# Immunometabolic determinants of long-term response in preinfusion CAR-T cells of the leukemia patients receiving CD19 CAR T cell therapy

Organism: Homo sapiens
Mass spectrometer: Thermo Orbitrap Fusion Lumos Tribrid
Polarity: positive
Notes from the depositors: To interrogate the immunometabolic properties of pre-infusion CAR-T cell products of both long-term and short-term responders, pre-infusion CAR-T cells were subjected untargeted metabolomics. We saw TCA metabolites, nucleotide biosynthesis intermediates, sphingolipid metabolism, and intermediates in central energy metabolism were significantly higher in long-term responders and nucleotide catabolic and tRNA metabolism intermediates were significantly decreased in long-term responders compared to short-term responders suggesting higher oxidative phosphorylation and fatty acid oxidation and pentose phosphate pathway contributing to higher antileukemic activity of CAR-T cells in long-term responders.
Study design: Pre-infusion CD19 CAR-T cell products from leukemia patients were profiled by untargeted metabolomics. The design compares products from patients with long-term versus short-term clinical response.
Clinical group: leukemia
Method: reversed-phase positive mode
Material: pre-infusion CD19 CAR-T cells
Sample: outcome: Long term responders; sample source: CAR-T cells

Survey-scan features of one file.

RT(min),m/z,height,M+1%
7.68,432.2383,6.8e5,27
7.68,425.1364,3.2e5,-
7.68,172.1695,2.9e5,-
7.68,445.2338,2.8e5,29
7.68,121.0648,2.1e5,-
7.68,178.2833,1.7e5,-
7.68,460.2698,1.7e5,-
7.69,124.0869,6.2e5,-
7.69,329.3164,2.2e5,-
7.70,111.0201,5.2e5,-
7.70,258.2791,2.5e5,-
7.71,122.0964,1.3e6,-
7.71,415.2117,4.8e5,30
7.71,437.1937,3.9e5,-
7.71,318.3005,1.8e5,-
7.73,131.1178,7.4e5,-
7.73,367.2300,1.6e5,-
7.73,265.1041,2.5e5,-
7.75,267.1956,3.9e5,-
7.75,307.1885,2.4e5,22
7.76,226.1228,7.0e5,22
7.76,247.0746,2.1e5,-
7.78,124.0869,5.9e5,-
7.78,213.1305,2.4e5,-
7.79,113.9636,9.3e5,-
7.79,123.0552,8.6e5,-
7.79,708.4167,8.1e5,38
7.79,273.1881,5.3e5,-
7.79,713.3720,4.9e5,31
7.79,519.3167,3.3e5,27
7.79,272.2584,2.6e5,-
7.79,620.3643,2.2e5,-
7.80,536.3433,1.3e6,29
7.80,149.0234,5.8e5,-
7.80,429.2486,3.9e5,25
7.80,177.0547,3.0e5,-
7.81,316.3212,3.7e5,-
7.81,178.2836,3.5e5,-
7.82,118.0862,1.3e6,-
7.82,111.0201,6.4e5,-
